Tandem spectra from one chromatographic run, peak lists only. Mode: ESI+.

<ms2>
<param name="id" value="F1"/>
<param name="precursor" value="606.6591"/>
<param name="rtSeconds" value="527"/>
<mz>606.6545 323.3313 296.3288 604.6477 352.3916 590.6779 354.3729 152.0763 353.3973 195.1054 604.5834 604.4576 113.1311 206.0854 137.1358 282.3010 225.0770 603.3882 138.1288 297.3289 281.2980 97.1044</mz>
<intensity>100 9 9 9 7 4 4 4 4 4 4 3 3 3 3 3 3 3 3 3 3 3</intensity>
</ms2>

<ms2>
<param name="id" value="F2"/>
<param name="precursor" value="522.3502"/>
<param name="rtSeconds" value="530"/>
<mz>520.5800 270.3119 253.0451 268.2987 296.3332 240.2434 365.1673 271.3130 309.1145 267.2715 268.2785 311.1122 284.3372 137.1399 300.3217 282.3134 269.3005 328.3623 145.1047 273.0531 285.3307 441.8638</mz>
<intensity>100 66 49 46 39 36 32 30 30 30 29 27 27 25 24 24 23 22 21 21 21 20</intensity>
</ms2>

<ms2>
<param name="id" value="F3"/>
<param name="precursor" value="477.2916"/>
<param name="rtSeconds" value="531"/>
<mz>253.0420 309.1036 365.1671 271.0538 254.0463 310.1090 327.1159 147.1184 366.1650 177.0130</mz>
<intensity>100 35 14 9 9 8 7 5 4 3</intensity>
</ms2>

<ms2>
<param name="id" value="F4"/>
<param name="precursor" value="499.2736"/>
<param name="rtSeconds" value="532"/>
<mz>499.2721 496.5672 300.3207 497.5464 118.0665 338.3710 356.3986 191.1734 359.0356 365.2020 439.2721 256.2692 109.0679 167.1463 296.3023 450.2473 315.1731 159.0158 188.0564 137.0563 189.1342 120.9659</mz>
<intensity>100 13 10 8 8 8 6 5 5 5 5 5 5 5 5 5 5 4 4 4 4 4</intensity>
</ms2>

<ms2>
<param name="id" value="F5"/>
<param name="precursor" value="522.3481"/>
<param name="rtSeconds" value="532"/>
<mz>520.5798 296.3286 270.3195 297.3354 109.0944 267.2754 199.0769 177.1606 197.1361 271.3177 191.1875 253.0360 149.1343 327.1199 289.0970 123.1153 282.3225 275.9174 312.3535 242.2803 281.0573 470.4894</mz>
<intensity>100 38 34 25 24 23 23 20 20 20 19 19 18 18 17 16 16 16 16 16 16 15</intensity>
</ms2>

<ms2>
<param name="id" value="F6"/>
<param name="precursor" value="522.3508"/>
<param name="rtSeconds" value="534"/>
<mz>520.5884 270.3172 268.3053 520.4793 298.3376 505.1116 132.9908 206.1290 253.0432 233.1669 328.3540 309.1053 296.2718 328.2179 183.0755 212.2393 297.3466</mz>
<intensity>100 91 90 34 33 30 29 27 26 25 25 24 24 23 22 22 21</intensity>
</ms2>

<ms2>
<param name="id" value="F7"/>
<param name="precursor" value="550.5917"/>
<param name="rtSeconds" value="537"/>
<mz>550.5884 296.3300 267.2631 534.5896 284.3299 297.3327 298.3148 282.2854 548.5571 548.5883 268.2826 300.3221 535.5883 163.1468 340.3787 548.4947 282.3143 296.2680 338.2126 138.1271 225.0466 493.9976</mz>
<intensity>100 23 18 9 8 5 5 3 3 3 3 3 3 2 2 2 2 2 2 2 2 2</intensity>
</ms2>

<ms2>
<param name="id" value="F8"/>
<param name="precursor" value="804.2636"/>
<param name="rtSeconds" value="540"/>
<mz>355.0685 184.0738 299.0628 359.0266 146.9838 356.0668 167.0558 467.1051 541.1161 285.0119 223.0651 621.4916 225.0420 745.4724 300.0663 239.0960 468.1010 429.0817 164.9910 371.0954 622.4893 357.0666</mz>
<intensity>100 89 71 56 55 50 45 38 37 36 33 29 29 28 28 28 21 19 19 17 17 17</intensity>
</ms2>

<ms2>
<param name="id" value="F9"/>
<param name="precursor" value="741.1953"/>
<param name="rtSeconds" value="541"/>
<mz>299.0615 359.0269 167.0564 239.0941 300.0613 225.0434 415.0349 301.0590 344.9743 355.0707 281.0511 360.0272 149.0450 285.0098 361.0253 416.0343 417.0340 341.0197 429.0894 168.0579 240.0959 164.0097</mz>
<intensity>100 51 44 33 26 25 19 15 15 15 15 12 11 10 9 6 6 6 5 5 5 5</intensity>
</ms2>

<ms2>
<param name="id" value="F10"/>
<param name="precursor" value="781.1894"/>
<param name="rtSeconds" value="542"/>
<mz>184.0735 781.1880 185.0775 207.9978 357.0701 355.0679 223.0625</mz>
<intensity>100 19 5 5 5 4 3</intensity>
</ms2>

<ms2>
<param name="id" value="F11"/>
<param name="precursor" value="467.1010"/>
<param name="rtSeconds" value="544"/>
<mz>467.0968 465.5208 356.3866 464.5309 296.3333 109.1038 284.3287 282.2972 282.3185 167.0512 310.2975 188.1998 123.1214 292.1994 312.3483 233.0762 423.2334 298.3011</mz>
<intensity>100 14 11 9 7 7 7 6 6 6 5 5 5 5 5 5 4 4</intensity>
</ms2>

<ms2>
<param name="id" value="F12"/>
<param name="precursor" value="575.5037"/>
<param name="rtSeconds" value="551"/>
<mz>575.5028 111.1178 326.3823 119.0858 109.0681 135.1148 267.2651 300.2880 327.3783 159.1227 486.3947 199.1486 572.6215 163.1527 111.0798 338.3692 183.0913 208.1831 220.1734 536.5724 514.4997 573.3856</mz>
<intensity>100 59 59 57 46 45 41 41 41 40 39 38 37 36 34 32 31 30 30 28 28 28</intensity>
</ms2>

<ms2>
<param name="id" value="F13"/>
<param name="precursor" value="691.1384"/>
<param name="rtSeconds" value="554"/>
<mz>691.1391 299.0591 223.0630 357.0620 355.0693 224.0654 225.0591 301.0632 300.0651 575.5027 359.0314 597.4725 358.0718 226.0442 227.0399 356.0725 285.0066 361.0293 287.0107 373.0995 360.0427 431.1047</mz>
<intensity>100 9 7 7 6 6 6 5 5 4 3 3 3 3 2 2 2 2 2 2 2 2</intensity>
</ms2>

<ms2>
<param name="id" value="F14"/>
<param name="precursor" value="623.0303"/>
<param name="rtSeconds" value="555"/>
<mz>540.0070 623.0316 477.9894 558.0172 620.7079 475.9937 413.9778 393.9710 455.9878 415.9755 351.9594 331.9550 541.0090 289.9427 353.9538 457.9880 290.9279 416.9591 352.9454 125.9924 291.9413 373.9672</mz>
<intensity>100 96 48 35 29 25 20 20 20 17 13 12 12 8 8 7 7 6 6 6 5 5</intensity>
</ms2>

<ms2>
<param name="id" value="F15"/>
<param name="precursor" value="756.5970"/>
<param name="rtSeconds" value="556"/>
<mz>276.2677 184.0731 164.0100 300.2900 575.5101 277.2705 259.2412 366.3412 396.3466 355.0722 260.2486 558.5274 560.5321 559.5270 247.2459 225.0476 133.1024 339.2885 285.0156 263.2502 264.2673 576.5337</mz>
<intensity>100 63 32 30 15 14 13 12 12 12 12 11 10 9 8 8 7 7 7 6 5 5</intensity>
</ms2>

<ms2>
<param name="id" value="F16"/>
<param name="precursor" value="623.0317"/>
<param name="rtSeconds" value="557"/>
<mz>540.0026 623.0287 477.9865 558.0138 620.7001 393.9678 475.9910 455.9857 415.9703 413.9759 541.0073 331.9524 351.9627 289.9417 457.9871 287.9474 353.9529 299.0614 371.9675 333.9464 290.9287 478.9808</mz>
<intensity>100 99 43 36 29 26 25 19 17 16 13 11 9 8 8 6 6 6 6 5 5 5</intensity>
</ms2>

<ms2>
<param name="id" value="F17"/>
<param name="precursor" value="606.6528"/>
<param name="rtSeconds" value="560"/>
<mz>606.6479 296.3311 323.3243 352.3921 604.6016 155.1414 268.2675 284.3269 340.3834 590.6665 300.3119 324.3355 95.0829 310.2946 267.2630 354.3696 298.3368 310.3410 135.1187 147.0800 191.1481 300.0491</mz>
<intensity>100 7 6 6 5 4 4 4 4 3 3 3 3 3 3 3 3 2 2 2 2 2</intensity>
</ms2>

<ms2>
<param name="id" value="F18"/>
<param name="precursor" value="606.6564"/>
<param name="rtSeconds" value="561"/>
<mz>606.6534 267.2708 352.4024 296.3244 284.3262 590.6872 604.6645 310.3127 590.6304 328.3556 566.4539 266.2844 310.3456 357.3985 356.3907 391.2826 153.1305 227.1430 266.2502 298.3464 249.2450 280.2975</mz>
<intensity>100 13 7 6 6 6 5 4 4 3 3 3 3 3 2 2 2 2 2 2 2 2</intensity>
</ms2>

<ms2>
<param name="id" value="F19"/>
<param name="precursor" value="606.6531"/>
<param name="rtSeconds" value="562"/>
<mz>606.6546 352.3885 604.5660 296.3402 284.3333 98.9877 328.3578 340.3902 323.3289 572.0540 121.1033 340.3504 356.3886 300.3407 604.6778 604.6328 282.2993 438.2490 547.4541 338.3761 590.7002 308.2359</mz>
<intensity>100 8 4 4 4 4 3 3 3 3 3 3 3 2 2 2 2 2 2 2 2 2</intensity>
</ms2>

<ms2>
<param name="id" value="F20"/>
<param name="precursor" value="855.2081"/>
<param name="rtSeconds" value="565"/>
<mz>855.2034 283.0187 356.0673 355.0676 357.0668 299.0552 359.0276 285.0081 361.0261 575.5008 300.0608 358.0680 372.1007 360.0240 359.0584 373.0937 431.0883 301.0560 576.5003 223.0629 167.0546 287.0052</mz>
<intensity>100 64 37 32 29 20 19 15 15 12 12 12 11 11 10 9 8 7 6 6 6 6</intensity>
</ms2>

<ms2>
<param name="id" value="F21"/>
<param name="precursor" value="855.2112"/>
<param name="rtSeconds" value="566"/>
<mz>283.0190 855.2050 356.0739 357.0661 575.5046 359.0235 355.0731 225.0471 576.5001 223.0608 373.0970 300.0663 299.0569 371.0980 301.0630 167.0576 376.0737 303.0190 360.0299 431.0847 265.0062 286.0123</mz>
<intensity>100 59 22 19 19 19 18 11 10 9 9 8 8 8 8 7 7 6 6 5 5 5</intensity>
</ms2>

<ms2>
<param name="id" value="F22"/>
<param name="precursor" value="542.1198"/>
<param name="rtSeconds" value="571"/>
<mz>542.1155 539.6170 301.0652 302.0578 538.6075 256.2760 283.2872 300.3283 311.2793 284.2810 301.3300 283.2605 168.0588 169.0536 300.0666 540.5306 282.2805 303.0503 170.0400 499.2579 346.9488 284.3082</mz>
<intensity>100 6 3 3 2 2 2 2 2 2 2 2 1 1 1 1 1 1 1 1 1 1</intensity>
</ms2>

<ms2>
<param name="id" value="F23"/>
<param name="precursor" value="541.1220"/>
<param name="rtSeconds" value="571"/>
<mz>541.1184 538.6163 537.6123 301.0599 299.0603 539.6202 167.0560 300.0637 302.0561 346.9719 282.2787 361.0243 169.0555 256.2624 345.9822 240.0918 300.3240 311.2947 303.0536 239.0954 344.9736 417.0312</mz>
<intensity>100 10 5 4 3 3 2 2 1 1 1 1 1 1 1 1 1 1 1 1 1 1</intensity>
</ms2>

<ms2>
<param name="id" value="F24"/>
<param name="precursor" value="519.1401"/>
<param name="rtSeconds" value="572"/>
<mz>299.0599 167.0555 344.9682 301.0634 225.0395 300.0595 168.0588 283.0288 345.9716 239.0957 281.0485 223.0645 282.0446 415.0303 346.9750 360.0262 226.0486 517.3608 326.9648 149.0478 221.0845 264.2686</mz>
<intensity>100 63 24 21 21 20 16 14 14 13 12 11 11 8 7 7 7 6 6 5 5 4</intensity>
</ms2>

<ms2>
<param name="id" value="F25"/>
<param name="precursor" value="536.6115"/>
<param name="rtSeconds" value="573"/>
<mz>536.6116 299.0619 167.0572 284.3313 300.0628 344.9763 301.0604 282.2792 281.0510 239.0943 534.5983 149.0459 415.0427 225.0417 359.0309 285.3343 345.9770 283.0294 168.0571 147.0655 346.9756 282.0498</mz>
<intensity>100 13 6 4 3 3 2 2 2 2 2 1 1 1 1 1 1 1 1 1 1 1</intensity>
</ms2>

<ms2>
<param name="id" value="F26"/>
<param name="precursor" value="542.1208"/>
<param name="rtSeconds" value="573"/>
<mz>542.1198 539.6207 538.6232 311.2933 256.2635 284.2879 540.5269 301.0642 303.0634 167.0599 257.2722 538.5371 111.1175 282.2845 299.0644 348.9806 300.3273 284.0123 180.1048 270.2754 227.0462 302.0571</mz>
<intensity>100 13 11 8 7 5 5 4 4 4 3 3 3 3 3 2 2 2 2 2 2 2</intensity>
</ms2>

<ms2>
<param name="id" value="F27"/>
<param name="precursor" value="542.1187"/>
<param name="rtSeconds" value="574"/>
<mz>542.1171 538.6200 539.6080 256.2591 540.6164 540.5410 311.2984 301.0516 149.0625 284.2560 300.3255 300.0562 283.2556 286.3227 538.5739 143.0778 436.4524 312.2984 301.3340 223.0818 167.0505 169.0307</mz>
<intensity>100 47 36 25 21 20 19 17 14 14 13 10 10 8 8 8 8 8 7 7 7 7</intensity>
</ms2>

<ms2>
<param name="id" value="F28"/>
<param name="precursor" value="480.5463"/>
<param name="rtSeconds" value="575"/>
<mz>480.5469 328.3621 225.1295 224.1178 478.5133 356.3915 228.2701 197.1078 213.1039 226.1310 255.1574 256.3013 104.0358 310.3446 478.5633 184.1066 272.1650 226.2251 374.2249 350.3390 478.2360 312.3687</mz>
<intensity>100 12 9 8 6 6 5 4 4 4 4 4 4 4 4 4 4 4 4 4 4 4</intensity>
</ms2>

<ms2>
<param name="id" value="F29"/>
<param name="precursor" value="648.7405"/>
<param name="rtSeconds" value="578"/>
<mz>648.7458 646.7093 646.7709 209.1673 646.6082 166.1421 198.2062 322.2398 112.1214 308.2921 185.1181 138.1378 329.3501</mz>
<intensity>100 16 8 7 7 6 6 6 6 6 6 5 5</intensity>
</ms2>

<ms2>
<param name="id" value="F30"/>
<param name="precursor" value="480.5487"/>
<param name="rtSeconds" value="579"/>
<mz>480.5469 478.5439 310.3447 256.3021 312.3494 328.3495 295.1660 275.1543 356.3840 225.1257 202.2269 338.3766 413.3499 478.4782</mz>
<intensity>100 8 8 7 6 6 5 4 4 4 4 3 3 3</intensity>
</ms2>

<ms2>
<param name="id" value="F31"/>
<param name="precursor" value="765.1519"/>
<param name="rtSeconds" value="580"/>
<mz>765.1543 355.0653 299.0617 301.0564 357.0638 223.0618 224.0637 356.0672 225.0442 300.0613 227.0410 285.0066 358.0642 371.1003 361.0259 225.0704 286.0097 359.0315 374.0950 359.0655 226.0428 375.0807</mz>
<intensity>100 17 15 13 13 13 10 9 8 7 6 6 5 5 4 4 3 3 3 3 3 3</intensity>
</ms2>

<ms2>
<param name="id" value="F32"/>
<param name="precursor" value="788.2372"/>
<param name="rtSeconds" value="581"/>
<mz>355.0691 237.0801 184.0754 299.0607 359.0264 356.0681 223.0621 300.0611 429.0838 167.0562 225.0389 344.9817 303.0228 357.0571 373.0925 184.0428 284.9985 239.0951 371.1005 430.0851 360.0230 374.0748</mz>
<intensity>100 98 67 55 50 33 25 25 24 23 22 21 21 20 18 18 18 16 15 15 15 15</intensity>
</ms2>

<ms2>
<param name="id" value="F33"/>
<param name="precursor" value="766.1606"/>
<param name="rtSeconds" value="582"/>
<mz>766.1497 357.0699 184.0715 223.0581 299.0549 355.0635 300.0629 356.0786 229.0531 361.0481 168.0617 225.0374 301.0647 225.0601 294.2318 287.0056 224.0585 227.0230 359.0709 123.0441 257.2253 101.0740</mz>
<intensity>100 46 41 35 23 22 20 19 17 17 16 16 15 15 14 13 12 12 12 11 11 11</intensity>
</ms2>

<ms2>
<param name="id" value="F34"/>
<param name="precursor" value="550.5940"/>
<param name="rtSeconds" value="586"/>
<mz>550.5996 267.2682 296.3282 268.2721 548.6115 282.3141 193.0174 300.3301 269.2832 297.3345 151.1448 534.5975 271.2798 305.1335 205.0860 284.3198 247.2460 291.3193 240.2328 282.2851 477.2484 377.1324</mz>
<intensity>100 29 23 10 9 6 5 5 4 4 4 4 4 3 3 3 3 3 2 2 2 2</intensity>
</ms2>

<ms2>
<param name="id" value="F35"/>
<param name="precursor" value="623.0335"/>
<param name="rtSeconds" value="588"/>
<mz>623.0339 540.0071 620.7082 477.9893 558.0148 393.9738 475.9954 455.9842 541.0088 413.9793 415.9680 331.9574 329.9547 269.9385 351.9586 290.9249 289.9419 353.9562 300.3185 287.9464 333.9554 478.9949</mz>
<intensity>100 94 58 36 31 19 19 15 15 13 12 9 9 9 8 7 7 7 6 6 6 6</intensity>
</ms2>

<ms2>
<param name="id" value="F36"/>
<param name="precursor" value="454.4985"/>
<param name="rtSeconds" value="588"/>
<mz>300.3258 452.5182 301.3294 452.4719 356.3994 338.3819 284.3261 339.3802 357.3965</mz>
<intensity>100 63 20 9 7 6 6 4 3</intensity>
</ms2>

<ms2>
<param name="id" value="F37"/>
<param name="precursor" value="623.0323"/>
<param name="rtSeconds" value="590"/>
<mz>540.0074 623.0308 477.9848 620.7048 558.0152 393.9704 331.9601 475.9953 455.9805 413.9798 351.9650 300.3219 415.9689 541.0206 329.9604 300.2932 309.9525 289.9391 414.9651 333.9433 395.9723 191.9630</mz>
<intensity>100 98 49 38 32 25 20 18 18 15 12 12 11 9 9 9 8 7 7 6 6 5</intensity>
</ms2>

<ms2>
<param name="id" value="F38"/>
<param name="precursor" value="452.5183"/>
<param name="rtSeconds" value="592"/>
<mz>452.5171 300.3252 356.3931 200.2408 301.3229 284.3293 282.3140 357.3972 450.5084 285.3342 223.0926 338.3759 296.2958 328.3468 339.3771 450.4730</mz>
<intensity>100 52 13 8 5 4 3 2 2 2 2 2 2 2 2 2</intensity>
</ms2>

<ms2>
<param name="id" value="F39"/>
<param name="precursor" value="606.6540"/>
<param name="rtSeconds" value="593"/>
<mz>606.6547 352.4053 299.3218 267.2685 604.4405 328.3679 323.3280 590.6562 97.1045 300.3333 326.3839 604.6494 217.1924 97.0653 100.1151 604.5654 254.2916 603.5221 282.3149 356.3964 354.3716 296.3253</mz>
<intensity>100 5 5 4 4 4 4 4 3 3 3 3 3 3 3 3 2 2 2 2 2 2</intensity>
</ms2>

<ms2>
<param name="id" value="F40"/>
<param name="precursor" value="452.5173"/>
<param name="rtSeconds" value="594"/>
<mz>452.5171 300.3263 200.2354 282.3145 356.3866 339.3795 256.2951 312.3653 284.3349 111.1142 301.3334 336.7986 300.2800 234.1139 450.2928 228.2744 123.1161 338.3859</mz>
<intensity>100 47 6 6 5 4 4 3 3 2 2 2 2 2 2 2 1 1</intensity>
</ms2>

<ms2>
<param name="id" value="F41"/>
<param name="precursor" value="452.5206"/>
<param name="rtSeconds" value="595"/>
<mz>452.5150 300.3253 284.3334 356.3931 338.3753 282.3154 300.2802 301.3242 357.3943 256.3030 285.1665 352.3471 323.3498 339.3739 184.1689 340.3735</mz>
<intensity>100 32 6 5 5 4 2 2 2 2 2 2 1 1 1 1</intensity>
</ms2>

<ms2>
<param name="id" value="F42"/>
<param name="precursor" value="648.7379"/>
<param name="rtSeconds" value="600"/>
<mz>648.7343 284.2905 646.7307 355.0651 152.1470 142.1219 392.3812 300.2910 285.0117 645.6505 338.3756 264.2670 249.2221 340.3916 198.1202 172.0162 161.1381 645.4059 125.0225 299.0590 506.3410</mz>
<intensity>100 8 7 6 6 5 5 5 5 5 5 5 4 4 4 4 4 4 4 4 4</intensity>
</ms2>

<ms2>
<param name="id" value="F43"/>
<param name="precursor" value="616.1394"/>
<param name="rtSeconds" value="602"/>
<mz>616.1389 357.0659 358.0673 241.0931 301.0584 240.0958 239.0935 167.0556 356.0706 287.0073 302.0614 300.0629 355.0663 242.0958 299.0620 420.9901 285.0086 359.0622 288.0089 422.9949 286.0090 168.0591</mz>
<intensity>100 47 45 40 38 37 35 32 30 30 29 24 20 17 17 16 15 14 14 13 12 12</intensity>
</ms2>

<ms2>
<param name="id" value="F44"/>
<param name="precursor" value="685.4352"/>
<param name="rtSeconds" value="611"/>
<mz>685.4363</mz>
<intensity>100</intensity>
</ms2>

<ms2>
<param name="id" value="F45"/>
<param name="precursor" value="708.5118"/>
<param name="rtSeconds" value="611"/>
<mz>551.3271 495.2656 607.3912 663.4512 552.3312 608.3929 496.2684 664.4559 439.2026 553.3373 440.2005 609.4018 665.4598 497.2701 300.3230 383.1394</mz>
<intensity>100 91 74 49 36 28 27 17 17 8 6 6 5 5 4 3</intensity>
</ms2>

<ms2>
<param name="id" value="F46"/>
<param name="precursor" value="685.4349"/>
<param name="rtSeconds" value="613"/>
<mz>685.4358</mz>
<intensity>100</intensity>
</ms2>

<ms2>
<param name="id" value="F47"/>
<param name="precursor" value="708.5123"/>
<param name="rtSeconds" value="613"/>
<mz>495.2655 551.3284 607.3895 663.4519 552.3315 496.2676 608.3941 439.2024 664.4572 553.3377 609.3972 665.4573 497.2718 440.2065</mz>
<intensity>100 90 70 42 36 29 29 24 21 7 7 7 6 6</intensity>
</ms2>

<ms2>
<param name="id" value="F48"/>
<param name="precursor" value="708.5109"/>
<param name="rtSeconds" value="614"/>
<mz>495.2643 551.3298 607.3938 439.1993 663.4554 552.3323 608.3955 496.2710 664.4573 609.3979 553.3392 300.3271 440.2083 497.2686 665.4682</mz>
<intensity>100 79 65 30 29 29 26 24 22 8 7 6 5 4 3</intensity>
</ms2>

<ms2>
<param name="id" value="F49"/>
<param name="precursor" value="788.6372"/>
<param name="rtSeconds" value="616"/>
<mz>720.6486 721.6488 184.0739 722.6547 124.0895 721.5760 740.4323 551.3496 741.4350 135.1240 607.4200</mz>
<intensity>100 48 15 8 6 4 4 4 3 3 3</intensity>
</ms2>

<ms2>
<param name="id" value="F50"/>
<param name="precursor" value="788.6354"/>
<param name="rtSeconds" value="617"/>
<mz>720.6458 721.6507 722.6522 184.0757 124.0889 720.5593 742.6275 741.4396 498.4008 740.4245 127.0896 785.5746 739.4177</mz>
<intensity>100 68 14 14 8 6 5 5 4 4 3 3 3</intensity>
</ms2>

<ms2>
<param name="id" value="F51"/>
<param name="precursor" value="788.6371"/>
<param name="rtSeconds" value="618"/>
<mz>720.6469 721.6510 722.6544 124.0873 184.0789 742.6419 739.4222 740.4211</mz>
<intensity>100 50 17 7 6 5 5 4</intensity>
</ms2>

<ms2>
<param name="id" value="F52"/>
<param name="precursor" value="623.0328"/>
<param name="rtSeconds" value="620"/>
<mz>620.7095 540.0057 623.0298 477.9899 475.9939 558.0176 331.9506 415.9726 300.3267 540.9931 393.9719 413.9785 351.9594 289.9464 287.9486 282.2798 455.9893 478.9910 620.6130 621.4293 457.9898 395.9629</mz>
<intensity>100 91 91 46 34 32 22 22 18 18 17 15 15 14 13 12 11 10 9 9 8 8</intensity>
</ms2>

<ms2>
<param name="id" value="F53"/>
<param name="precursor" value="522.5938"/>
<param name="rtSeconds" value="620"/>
<mz>522.5947 328.3572 352.3540 270.3134 296.3358 268.2956 520.5787 239.2389 370.3732 268.2710 271.3175 377.2490 507.5672 371.3768 286.2935 95.0877 128.0744 462.3810 319.3042 506.5740 109.0989 282.3211</mz>
<intensity>100 17 15 15 12 10 8 7 6 6 6 5 4 4 4 4 4 4 4 4 4 3</intensity>
</ms2>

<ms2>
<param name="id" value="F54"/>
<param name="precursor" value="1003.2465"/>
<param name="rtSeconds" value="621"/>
<mz>1003.2490 355.0690 356.0715 371.1016 359.0314 357.0675 299.0626 360.0318 300.0626 372.0995 429.0853 373.0905 431.0846 223.0621 430.0843 361.0283 445.1197 285.0119 301.0582 297.0815 374.0821 224.0632</mz>
<intensity>100 77 52 45 45 42 34 28 26 25 21 19 19 19 19 18 16 12 11 11 10 9</intensity>
</ms2>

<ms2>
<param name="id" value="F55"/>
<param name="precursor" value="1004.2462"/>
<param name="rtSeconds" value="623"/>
<mz>1004.2422 355.0703 356.0719 357.0687 373.0949 358.0700 431.0897 299.0645 360.0276 359.0253 223.0627 371.1028 372.1035 361.0296 430.0905 285.0102 301.0614 225.0430 447.1157 375.0784 300.0604 374.0827</mz>
<intensity>100 44 40 33 28 23 22 21 20 15 15 14 14 13 13 12 12 11 11 11 10 10</intensity>
</ms2>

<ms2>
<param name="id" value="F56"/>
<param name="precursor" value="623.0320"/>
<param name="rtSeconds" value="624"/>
<mz>620.7061 623.0284 540.0041 477.9858 300.3260 558.0143 541.0117 415.9763 393.9687 475.9920 455.9915 331.9570 289.9444 351.9572 413.9774 282.2769 300.2889 291.9339 329.9644 620.6344 391.9779 269.9366</mz>
<intensity>100 82 76 44 37 35 24 20 20 19 19 18 12 11 11 11 10 10 9 8 7 7</intensity>
</ms2>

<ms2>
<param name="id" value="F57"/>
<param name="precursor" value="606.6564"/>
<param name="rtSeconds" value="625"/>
<mz>606.6563 296.3305 354.3723 284.3272 355.0684 324.3330 284.2918 323.3412 604.6591 356.3968 272.2951 95.0952 352.3926 270.3122 591.6633 283.2990 329.3549 211.2157 281.1655 285.2895 136.0213 229.1113</mz>
<intensity>100 7 6 5 5 5 4 4 4 4 4 3 3 3 3 3 3 3 3 3 2 2</intensity>
</ms2>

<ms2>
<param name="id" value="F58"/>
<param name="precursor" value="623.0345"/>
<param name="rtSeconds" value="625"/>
<mz>540.0060 620.7083 623.0331 455.9878 477.9886 558.0144 475.9973 300.3263 393.9722 413.9785 331.9507 541.0150 415.9702 268.9794 415.9512 301.3276 269.9360 416.9490 351.9588 457.9880 125.9952 394.9659</mz>
<intensity>100 94 93 38 38 28 27 18 17 16 12 12 11 9 9 8 8 8 7 7 7 7</intensity>
</ms2>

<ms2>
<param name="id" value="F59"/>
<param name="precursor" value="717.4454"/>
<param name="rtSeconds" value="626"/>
<mz>461.2055 717.4413 437.2094 142.9495 621.4868 462.2057 124.9385 575.5106 337.2332 576.5189 438.2014 439.2205 461.0897 599.4982 120.9666 333.2114 97.1014 619.4626 622.4945 715.4335 440.2170 463.2004</mz>
<intensity>100 83 24 22 19 14 13 12 8 8 7 7 7 7 7 7 6 6 5 5 5 5</intensity>
</ms2>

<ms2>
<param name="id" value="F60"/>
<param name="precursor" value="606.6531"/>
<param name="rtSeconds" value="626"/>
<mz>606.6550 298.3416 590.6705 284.2928 352.3857 604.6414 328.3495 323.3255 296.3349 149.0408 282.3149 284.3258 300.2989 604.5753 285.0038 111.1165 355.0645 356.3930 418.9810 300.3251 231.1011 167.0584</mz>
<intensity>100 4 4 4 4 4 4 3 3 3 3 3 3 3 3 2 2 2 2 2 2 2</intensity>
</ms2>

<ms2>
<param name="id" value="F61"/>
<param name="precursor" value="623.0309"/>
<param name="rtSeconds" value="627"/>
<mz>620.7050 623.0349 540.0093 558.0180 477.9873 300.3269 415.9666 393.9691 475.9959 289.9459 457.9920 478.9856 331.9609 391.9787 311.9447 493.9941 247.9419 353.9547 455.9836 621.4143 329.9554 604.6238</mz>
<intensity>100 81 77 33 31 27 26 22 20 12 11 11 10 9 8 8 8 8 8 8 8 7</intensity>
</ms2>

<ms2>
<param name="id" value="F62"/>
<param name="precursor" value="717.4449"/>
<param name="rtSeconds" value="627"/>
<mz>717.4434 461.2053 437.2025 462.2052 575.4999 120.9692 621.4914 619.4665 455.2223 124.9392 439.2304 622.4741 236.2479 463.2219 599.5115 121.0995 282.2975 229.0462 109.1023 313.2694 620.4674 623.5063</mz>
<intensity>100 38 33 20 17 13 11 10 9 8 8 7 7 6 6 6 6 6 5 5 5 5</intensity>
</ms2>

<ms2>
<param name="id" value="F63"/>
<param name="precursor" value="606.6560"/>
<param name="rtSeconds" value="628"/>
<mz>606.6550 296.3289 328.3549 352.3934 352.3580 284.2981 285.2978 604.6262 299.0652 270.3276 109.1018 303.0110 225.0551 604.4170 211.2383 287.0004 268.2682 323.3483 226.2583 323.9280 373.0748 241.0735</mz>
<intensity>100 6 4 4 4 4 4 3 3 3 3 3 3 2 2 2 2 2 2 2 2 2</intensity>
</ms2>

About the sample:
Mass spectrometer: maXis
Sample: run type: blank; method: C18 reversed phase, ESI positive, maXis Q-TOF
Study: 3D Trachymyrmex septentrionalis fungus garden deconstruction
